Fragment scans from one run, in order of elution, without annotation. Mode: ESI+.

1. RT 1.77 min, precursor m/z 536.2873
idx|mass|height
1|165.030|7
2|183.041|12
3|229.002|35
4|379.105|13
5|435.170|100
6|491.232|40
7|501.393|6
8|519.270|4
9|519.404|5
10|536.286|29

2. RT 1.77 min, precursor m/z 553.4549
idx|mass|height
1|59.063|20
2|88.114|57
3|428.350|12
4|433.119|47
5|471.364|11
6|497.087|82
7|517.445|20
8|536.298|12
9|536.413|14
10|553.448|100

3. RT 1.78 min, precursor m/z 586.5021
idx|mass|height
1|189.161|5
2|207.173|5
3|225.182|5
4|263.237|4
5|281.246|27
6|299.257|6
7|317.271|14
8|361.230|6
9|362.237|5
10|586.503|100

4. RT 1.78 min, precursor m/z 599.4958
idx|mass|height
1|59.063|15
2|219.173|1
3|318.193|1
4|319.195|24
5|470.226|2
6|526.294|1
7|539.353|1
8|564.462|1
9|581.477|1
10|599.498|100

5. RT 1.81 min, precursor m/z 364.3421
idx|mass|height
1|151.098|17
2|156.136|10
3|239.162|8
4|252.048|17
5|281.207|13
6|304.220|20
7|323.185|9
8|329.249|11
9|346.265|15
10|364.341|100

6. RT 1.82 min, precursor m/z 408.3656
idx|mass|height
1|149.024|99
2|167.034|12
3|195.120|13
4|195.133|13
5|251.045|24
6|279.158|17
7|319.203|9
8|326.216|40
9|391.287|56
10|408.371|100

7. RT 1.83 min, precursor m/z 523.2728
idx|mass|height
1|59.063|22
2|104.108|22
3|105.110|7
4|125.002|7
5|184.073|100
6|185.075|28
7|446.270|5
8|505.349|58
9|505.431|8
10|523.272|90

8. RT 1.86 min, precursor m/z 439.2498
idx|mass|height
1|107.087|3
2|133.065|2
3|135.081|5
4|207.102|5
5|263.129|4
6|305.174|3
7|319.194|100
8|379.220|11
9|379.246|3
10|439.247|53

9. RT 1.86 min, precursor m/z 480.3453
idx|mass|height
1|104.108|7
2|125.000|5
3|181.026|5
4|184.075|7
5|240.101|6
6|265.256|4
7|308.294|8
8|339.289|100
9|419.255|6
10|462.297|33

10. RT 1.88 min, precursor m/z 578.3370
idx|mass|height
1|88.113|26
2|229.002|3
3|393.094|4
4|435.165|6
5|449.146|3
6|457.202|5
7|518.252|2
8|533.279|2
9|533.308|2
10|578.334|100

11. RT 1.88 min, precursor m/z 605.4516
idx|mass|height
1|88.111|2
2|325.212|100
3|545.272|1

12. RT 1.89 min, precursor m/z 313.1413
idx|mass|height
1|91.055|80
2|149.022|100
3|152.075|4
4|157.103|4
5|162.085|5
6|205.089|22
7|220.122|29
8|235.145|27
9|295.224|3
10|313.146|58

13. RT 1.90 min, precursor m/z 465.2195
idx|mass|height
1|213.052|29
2|220.124|37
3|235.149|100
4|237.164|20
5|259.015|35
6|281.113|11
7|313.133|12
8|331.150|50
9|448.350|20
10|465.220|21

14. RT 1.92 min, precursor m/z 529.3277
idx|mass|height
1|104.108|7
2|329.208|9
3|330.209|5
4|445.204|5
5|473.130|28
6|492.338|8
7|492.357|4
8|493.332|5
9|499.792|5
10|529.329|100

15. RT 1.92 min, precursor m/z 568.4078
idx|mass|height
1|104.108|3
2|184.074|12
3|492.343|7
4|510.357|100
5|568.409|14

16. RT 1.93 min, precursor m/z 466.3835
idx|mass|height
1|236.150|9
2|279.234|19
3|291.235|6
4|385.346|7
5|389.342|24
6|395.331|6
7|403.354|72
8|413.344|86
9|431.352|98
10|449.363|100

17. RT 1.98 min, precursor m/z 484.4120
idx|mass|height
1|89.062|5
2|133.087|6
3|134.091|4
4|135.090|2
5|177.112|3
6|283.175|11
7|284.178|21
8|285.181|25
9|467.384|19
10|484.411|100

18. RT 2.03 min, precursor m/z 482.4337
idx|mass|height
1|89.062|16
2|133.087|26
3|177.113|15
4|195.124|4
5|221.139|2
6|239.150|4
7|283.176|100
8|465.380|37
9|480.872|1

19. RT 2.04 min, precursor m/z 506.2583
idx|mass|height
1|147.021|9
2|223.052|3
3|241.064|2
4|271.207|3
5|279.115|5
6|321.030|37
7|335.178|9
8|377.092|100
9|433.155|89
10|489.218|84

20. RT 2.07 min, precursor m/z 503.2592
idx|mass|height
1|171.117|8
2|175.016|5
3|227.048|6
4|283.116|3
5|313.120|37
6|447.193|64
7|467.388|3
8|485.284|3
9|501.721|8
10|503.258|100

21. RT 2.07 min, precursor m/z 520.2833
idx|mass|height
1|133.065|3
2|171.117|4
3|184.071|4
4|283.109|5
5|313.119|23
6|369.185|6
7|433.163|3
8|447.193|38
9|503.254|100
10|520.283|21

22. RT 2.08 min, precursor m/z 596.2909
idx|mass|height
1|88.114|36
2|462.127|1
3|499.084|3
4|533.251|1
5|536.273|6
6|560.468|4
7|560.490|2
8|578.492|7
9|579.506|2
10|596.289|100

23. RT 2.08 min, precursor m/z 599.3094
idx|mass|height
1|69.048|8
2|119.083|8
3|219.175|22
4|307.122|5
5|397.203|7
6|470.231|11
7|526.282|10
8|531.274|54
9|582.276|5
10|599.308|100

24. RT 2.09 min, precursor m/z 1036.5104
idx|mass|height
1|119.086|3
2|133.065|1
3|235.148|1
4|263.128|2
5|307.120|2
6|397.202|6
7|411.182|3
8|531.274|100
9|548.300|43
10|1036.508|28

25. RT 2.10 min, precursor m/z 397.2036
idx|mass|height
1|107.084|3
2|113.064|3
3|117.067|3
4|119.087|71
5|133.063|5
6|135.080|2
7|157.107|3
8|263.125|21
9|277.108|4
10|397.203|100

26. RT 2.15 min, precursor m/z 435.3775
idx|mass|height
1|59.063|100
2|165.028|29
3|183.040|36
4|229.002|86
5|322.033|30
6|352.200|32
7|377.198|89
8|379.095|63
9|399.329|37
10|417.328|58

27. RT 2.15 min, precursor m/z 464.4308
idx|mass|height
1|88.114|77
2|171.138|100
3|292.300|66
4|310.311|52
5|401.338|8
6|411.323|5
7|429.336|13
8|446.305|34
9|447.342|27
10|464.430|94

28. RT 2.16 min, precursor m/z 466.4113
idx|mass|height
1|239.150|13
2|346.214|7
3|385.350|10
4|389.344|22
5|395.334|14
6|403.359|42
7|413.341|80
8|421.358|7
9|431.350|97
10|449.365|100

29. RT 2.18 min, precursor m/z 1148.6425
idx|mass|height
1|88.113|2
2|553.256|4
3|554.248|1
4|554.264|2
5|616.469|2
6|617.469|13
7|618.379|100
8|618.473|13
9|832.664|3
10|1148.651|10

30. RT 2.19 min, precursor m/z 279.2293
idx|mass|height
1|98.976|100
2|149.023|96
3|158.996|47
4|159.033|86
5|201.045|56
6|205.084|15
7|219.016|7
8|219.052|16
9|219.089|21
10|279.227|43

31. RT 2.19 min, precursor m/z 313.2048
idx|mass|height
1|57.070|2
2|65.044|3
3|91.055|40
4|149.023|52
5|157.102|2
6|205.083|16
7|239.075|3
8|295.194|100
9|295.225|3
10|313.201|3

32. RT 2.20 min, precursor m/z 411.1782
idx|mass|height
1|133.065|7
2|264.156|3
3|308.153|17
4|310.171|100
5|351.194|20
6|353.231|3
7|370.194|4
8|370.230|3
9|394.242|6
10|411.179|41

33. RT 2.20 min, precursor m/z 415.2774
idx|mass|height
1|119.087|3
2|294.252|1
3|295.195|100
4|296.198|1
5|313.205|2
6|355.216|13
7|355.253|6
8|415.279|15

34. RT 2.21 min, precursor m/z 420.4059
idx|mass|height
1|88.113|100
2|171.138|15
3|268.976|10
4|300.186|14
5|313.002|14
6|325.040|18
7|337.216|13
8|343.053|9
9|367.342|13
10|420.404|71

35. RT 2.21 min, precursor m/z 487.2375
idx|mass|height
1|151.050|5
2|217.099|9
3|235.111|21
4|281.069|15
5|430.089|2
6|434.386|3
7|444.259|2
8|446.116|10
9|469.222|3
10|487.239|100

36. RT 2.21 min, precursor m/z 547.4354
idx|mass|height
1|104.108|4
2|146.982|15
3|341.306|7
4|342.308|19
5|433.329|2
6|487.283|21
7|488.283|100
8|529.424|6
9|545.637|2
10|547.432|37

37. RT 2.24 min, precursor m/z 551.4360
idx|mass|height
1|119.086|14
2|120.091|8
3|135.079|4
4|184.074|4
5|237.161|6
6|238.167|4
7|295.195|100
8|533.463|4
9|534.291|61
10|551.438|98

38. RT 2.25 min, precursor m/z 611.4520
idx|mass|height
1|184.073|10
2|279.232|10
3|280.230|8
4|295.196|97
5|506.368|7
6|524.371|100
7|551.435|82
8|558.466|16
9|576.472|43
10|594.484|35

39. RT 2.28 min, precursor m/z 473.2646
idx|mass|height
1|59.063|12
2|295.196|20
3|353.145|4
4|353.228|5
5|413.250|6
6|473.262|100

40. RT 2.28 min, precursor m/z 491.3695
idx|mass|height
1|101.108|2
2|211.135|3
3|239.162|16
4|267.202|3
5|275.207|5
6|379.103|9
7|408.221|5
8|433.156|3
9|435.173|16
10|491.371|100

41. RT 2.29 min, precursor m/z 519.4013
idx|mass|height
1|221.149|2
2|239.161|13
3|303.227|2
4|377.250|2
5|459.199|6
6|460.257|2
7|484.385|3
8|501.393|8
9|502.390|5
10|519.402|100

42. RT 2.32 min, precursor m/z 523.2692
idx|mass|height
1|59.064|13
2|193.155|1
3|220.121|2
4|237.171|2
5|331.151|5
6|403.217|8
7|469.396|13
8|505.422|15
9|505.441|2
10|523.272|100

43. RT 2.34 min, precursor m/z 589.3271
idx|mass|height
1|59.063|14
2|531.278|1
3|546.353|1
4|587.544|1
5|587.571|1
6|589.328|100

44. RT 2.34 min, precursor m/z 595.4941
idx|mass|height
1|277.217|5
2|279.232|7
3|391.360|13
4|435.346|17
5|541.458|5
6|559.474|45
7|560.475|23
8|577.480|100
9|578.478|8
10|595.490|65

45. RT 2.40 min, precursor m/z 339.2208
idx|mass|height
1|84.084|4
2|98.977|7
3|101.114|4
4|158.998|7
5|159.033|7
6|219.018|8
7|256.128|6
8|256.170|4
9|321.211|100
10|322.268|6

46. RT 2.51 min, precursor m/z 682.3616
idx|mass|height
1|337.022|1
2|393.087|1
3|525.177|4
4|581.243|15
5|637.304|29
6|680.194|1
7|682.363|100

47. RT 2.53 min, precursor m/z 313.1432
idx|mass|height
1|65.043|8
2|91.055|87
3|121.032|5
4|121.041|4
5|149.023|100
6|165.129|3
7|205.087|28
8|254.153|4
9|296.274|2

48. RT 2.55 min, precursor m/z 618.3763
idx|mass|height
1|88.113|33
2|119.086|1
3|263.125|1
4|337.238|2
5|338.235|1
6|339.256|2
7|340.258|2
8|397.206|1
9|531.279|6
10|618.380|100

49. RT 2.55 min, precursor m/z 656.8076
idx|mass|height
1|525.180|8
2|581.240|34
3|582.243|10
4|583.247|37
5|584.249|8
6|637.306|100
7|639.312|86
8|640.315|26
9|654.330|13
10|656.810|27

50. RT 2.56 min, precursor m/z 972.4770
idx|mass|height
1|525.180|2
2|581.242|15
3|582.247|1
4|637.304|100
5|638.310|10
6|654.331|30
7|655.333|3
8|972.479|20

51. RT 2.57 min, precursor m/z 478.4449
idx|mass|height
1|88.113|89
2|209.092|2
3|292.164|2
4|391.236|3
5|395.265|4
6|442.370|3
7|443.362|2
8|460.400|3
9|461.291|3
10|478.444|100

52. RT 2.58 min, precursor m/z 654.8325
idx|mass|height
1|337.024|5
2|393.086|5
3|469.118|3
4|525.180|16
5|526.184|6
6|581.242|55
7|582.247|29
8|637.304|100
9|638.309|86
10|654.832|2

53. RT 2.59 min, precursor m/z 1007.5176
idx|mass|height
1|369.301|5
2|370.301|4
3|581.241|15
4|637.306|100
5|638.311|7
6|654.332|22
7|724.410|66
8|725.411|6
9|947.511|5
10|1007.516|17

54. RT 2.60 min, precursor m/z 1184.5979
idx|mass|height
1|119.086|3
2|263.129|1
3|307.120|2
4|397.202|5
5|411.180|3
6|531.275|100
7|548.300|10
8|637.305|9
9|654.332|3
10|1184.596|41

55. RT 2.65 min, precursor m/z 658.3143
idx|mass|height
1|529.189|5
2|582.243|4
3|583.249|6
4|584.252|11
5|585.255|28
6|637.301|5
7|638.309|11
8|639.311|12
9|640.312|9
10|641.314|100

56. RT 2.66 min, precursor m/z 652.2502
idx|mass|height
1|184.065|1
2|184.078|1
3|525.179|3
4|579.223|3
5|581.219|2
6|635.290|100
7|637.313|1
8|652.250|2

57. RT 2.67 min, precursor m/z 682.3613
idx|mass|height
1|393.084|1
2|525.183|2
3|581.244|11
4|637.306|22
5|682.364|100

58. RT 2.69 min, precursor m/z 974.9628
idx|mass|height
1|553.273|5
2|619.446|10
3|637.303|66
4|654.343|10
5|659.267|32
6|659.302|100
7|915.378|12
8|943.863|19
9|944.874|11

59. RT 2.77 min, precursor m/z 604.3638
idx|mass|height
1|74.099|19
2|119.085|4
3|133.065|2
4|263.130|3
5|323.279|6
6|324.280|4
7|397.198|4
8|531.274|18
9|568.410|3
10|604.364|100

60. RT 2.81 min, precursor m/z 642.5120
idx|mass|height
1|245.229|3
2|263.236|6
3|281.248|20
4|299.257|5
5|317.271|12
6|361.232|3
7|362.235|3
8|579.505|3
9|625.485|13
10|642.519|100

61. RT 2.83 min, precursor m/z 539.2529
idx|mass|height
1|107.051|4
2|131.088|5
3|159.080|31
4|175.016|11
5|231.078|6
6|253.120|4
7|483.183|4
8|483.203|8
9|522.423|3
10|539.258|100

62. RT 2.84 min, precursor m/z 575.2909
idx|mass|height
1|271.208|6
2|321.029|8
3|335.181|17
4|377.088|41
5|433.151|100
6|447.339|5
7|461.346|13
8|515.329|4
9|557.454|9
10|575.289|36

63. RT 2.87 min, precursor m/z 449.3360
idx|mass|height
1|59.064|100
2|167.989|10
3|168.995|8
4|366.209|14
5|366.244|17
6|391.217|11
7|403.348|13
8|413.347|9
9|431.232|6
10|431.359|8

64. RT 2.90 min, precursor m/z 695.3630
idx|mass|height
1|59.063|5
2|355.212|5
3|580.537|17
4|591.318|1
5|633.427|1
6|635.453|26
7|657.424|3
8|657.449|2
9|659.464|2
10|695.358|100

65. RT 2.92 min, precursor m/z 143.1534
idx|mass|height
1|59.063|11
2|60.085|1
3|84.082|6
4|101.078|1
5|101.109|12
6|102.092|1
7|143.154|100

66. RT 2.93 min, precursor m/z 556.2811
idx|mass|height
1|159.080|21
2|283.054|20
3|355.073|13
4|356.070|10
5|357.068|27
6|371.105|20
7|371.228|14
8|373.099|34
9|539.160|11
10|539.256|100

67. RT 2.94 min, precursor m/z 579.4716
idx|mass|height
1|59.062|9
2|119.087|10
3|121.102|6
4|399.204|11
5|400.216|7
6|525.476|8
7|534.281|50
8|543.479|13
9|561.486|48
10|579.477|100

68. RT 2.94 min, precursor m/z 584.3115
idx|mass|height
1|159.081|15
2|220.171|11
3|483.197|15
4|521.454|20
5|539.257|58
6|548.364|21
7|549.434|16
8|567.441|12
9|567.477|16
10|584.318|100

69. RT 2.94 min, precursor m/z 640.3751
idx|mass|height
1|102.130|70
2|360.206|74
3|419.387|53
4|584.258|100
5|595.505|38
6|605.433|89
7|605.530|76
8|623.517|65
9|623.545|90
10|640.369|98

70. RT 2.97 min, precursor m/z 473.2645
idx|mass|height
1|59.063|18
2|88.079|2
3|88.113|30
4|277.129|2
5|413.244|2
6|413.264|14
7|455.360|4
8|473.264|100

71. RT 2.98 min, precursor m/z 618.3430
idx|mass|height
1|88.077|2
2|88.113|100
3|119.086|3
4|161.129|3
5|337.231|2
6|338.238|2
7|397.201|2
8|435.179|1
9|531.271|8
10|573.319|6

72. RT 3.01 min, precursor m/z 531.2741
idx|mass|height
1|119.086|46
2|133.065|10
3|135.082|1
4|235.149|3
5|243.102|2
6|263.127|8
7|307.117|4
8|397.199|10
9|411.180|6
10|531.273|100

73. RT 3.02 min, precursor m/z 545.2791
idx|mass|height
1|131.027|2
2|144.944|3
3|165.032|3
4|183.041|14
5|229.001|31
6|321.230|2
7|361.087|2
8|379.106|13
9|435.170|100
10|545.276|39

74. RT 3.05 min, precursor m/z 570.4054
idx|mass|height
1|377.343|100
2|401.343|4
3|499.445|10
4|517.352|14
5|517.463|16
6|535.454|8
7|535.491|4
8|553.369|9
9|553.484|8
10|570.402|38

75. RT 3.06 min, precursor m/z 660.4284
idx|mass|height
1|88.113|16
2|129.102|2
3|380.180|1
4|397.206|1
5|573.329|2
6|600.338|2
7|625.454|2
8|625.489|4
9|643.466|2
10|660.421|100

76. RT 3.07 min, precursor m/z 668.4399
idx|mass|height
1|309.210|31
2|310.213|21
3|310.226|8
4|323.225|20
5|324.229|11
6|608.369|7
7|608.499|33
8|650.369|14
9|651.309|17
10|668.447|100

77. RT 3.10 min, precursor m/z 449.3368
idx|mass|height
1|59.063|34
2|104.993|9
3|117.011|6
4|147.022|4
5|243.019|15
6|315.227|7
7|367.282|100
8|389.220|3
9|389.258|34
10|417.157|8

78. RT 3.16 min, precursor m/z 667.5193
idx|mass|height
1|309.210|19
2|323.225|20
3|341.234|1
4|365.239|1
5|383.245|4
6|607.494|18
7|649.359|1
8|649.512|1
9|667.516|100

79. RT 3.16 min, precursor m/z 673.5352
idx|mass|height
1|315.225|1
2|329.242|100
3|367.280|19
4|389.264|5
5|613.498|4
6|673.530|56

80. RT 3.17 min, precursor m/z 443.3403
idx|mass|height
1|309.211|25
2|322.206|2
3|323.226|100
4|341.238|2
5|383.246|20
6|385.253|1

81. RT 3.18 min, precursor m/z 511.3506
idx|mass|height
1|59.065|20
2|184.073|4
3|391.245|5
4|429.241|1
5|435.318|1
6|451.273|1
7|451.304|2
8|455.140|2
9|494.399|5
10|511.351|100

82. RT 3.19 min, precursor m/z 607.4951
idx|mass|height
1|59.063|1
2|165.092|27
3|323.227|100
4|431.390|60
5|607.495|89

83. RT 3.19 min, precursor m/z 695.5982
idx|mass|height
1|350.304|3
2|351.309|100
3|580.538|7
4|635.409|1
5|635.455|6
6|635.496|1
7|695.600|30

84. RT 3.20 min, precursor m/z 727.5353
idx|mass|height
1|309.212|12
2|323.227|17
3|383.250|6
4|443.269|15
5|607.497|19
6|667.516|100
7|668.518|1
8|727.542|10

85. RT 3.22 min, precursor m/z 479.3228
idx|mass|height
1|59.063|24
2|88.114|36
3|89.117|8
4|309.212|3
5|323.231|2
6|383.244|2
7|396.219|2
8|443.350|2
9|461.394|3
10|479.325|100

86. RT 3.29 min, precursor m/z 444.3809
idx|mass|height
1|59.063|35
2|315.180|5
3|323.227|7
4|324.230|21
5|384.251|4
6|399.251|9
7|409.370|3
8|427.303|10
9|427.379|4
10|444.379|100

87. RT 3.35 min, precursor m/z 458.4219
idx|mass|height
1|88.114|100
2|173.039|4
3|338.207|4
4|395.387|7
5|397.296|5
6|398.296|26
7|423.381|7
8|441.318|8
9|441.393|6
10|458.421|86

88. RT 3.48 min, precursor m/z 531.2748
idx|mass|height
1|119.086|40
2|133.064|10
3|235.148|2
4|243.102|2
5|263.128|5
6|279.119|2
7|307.115|3
8|397.200|11
9|411.183|7
10|531.273|100

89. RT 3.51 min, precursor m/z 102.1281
idx|mass|height
1|57.074|1
2|58.069|4
3|60.047|42
4|60.084|28
5|72.082|1
6|74.099|3
7|102.130|100

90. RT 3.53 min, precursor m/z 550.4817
idx|mass|height
1|318.114|7
2|490.222|12
3|490.257|28
4|490.289|7
5|497.440|8
6|515.431|23
7|515.452|7
8|533.275|30
9|533.453|85
10|550.479|100

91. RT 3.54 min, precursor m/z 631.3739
idx|mass|height
1|100.115|5
2|101.110|7
3|240.136|4
4|532.277|12
5|571.251|8
6|571.382|7
7|571.413|8
8|573.318|4
9|599.470|25
10|631.369|100

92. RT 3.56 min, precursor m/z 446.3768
idx|mass|height
1|109.100|6
2|164.083|4
3|165.090|15
4|205.121|3
5|365.343|10
6|383.354|24
7|401.363|8
8|405.312|3
9|428.364|100
10|446.373|44

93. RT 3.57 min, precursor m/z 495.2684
idx|mass|height
1|102.131|2
2|189.016|1
3|301.138|4
4|372.998|1
5|375.258|1
6|413.264|100
7|435.224|1
8|495.268|18

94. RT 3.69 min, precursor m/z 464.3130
idx|mass|height
1|74.098|41
2|165.090|13
3|181.027|8
4|411.332|4
5|423.318|13
6|423.334|13
7|429.368|7
8|447.288|100
9|447.329|3
10|464.318|40

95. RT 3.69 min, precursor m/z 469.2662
idx|mass|height
1|88.112|6
2|143.152|5
3|284.178|5
4|469.263|100

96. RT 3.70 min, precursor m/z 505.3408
idx|mass|height
1|133.071|15
2|134.066|8
3|187.139|5
4|188.149|6
5|261.970|4
6|338.216|4
7|385.019|11
8|392.289|21
9|447.383|25
10|505.342|100

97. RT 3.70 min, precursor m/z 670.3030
idx|mass|height
1|541.131|4
2|541.172|2
3|597.195|4
4|597.226|31
5|597.296|6
6|653.277|100
7|653.357|34

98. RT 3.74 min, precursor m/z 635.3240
idx|mass|height
1|219.172|13
2|245.107|7
3|361.102|16
4|467.147|9
5|523.203|16
6|553.185|7
7|573.160|6
8|579.248|16
9|579.268|23
10|635.326|100

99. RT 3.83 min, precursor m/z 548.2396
idx|mass|height
1|159.083|9
2|175.060|12
3|217.124|100
4|266.999|10
5|291.142|42
6|355.070|20
7|531.210|26
8|531.275|13
9|531.441|16
10|548.236|47

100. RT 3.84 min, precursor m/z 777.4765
idx|mass|height
1|179.106|11
2|219.174|60
3|468.208|7
4|524.271|30
5|592.266|8
6|630.318|9
7|648.323|53
8|686.374|8
9|704.388|21
10|777.479|100

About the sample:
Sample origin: Homo sapiens
Clinical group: healthy control
Material: plasma
Treatment: peak exercise
Method: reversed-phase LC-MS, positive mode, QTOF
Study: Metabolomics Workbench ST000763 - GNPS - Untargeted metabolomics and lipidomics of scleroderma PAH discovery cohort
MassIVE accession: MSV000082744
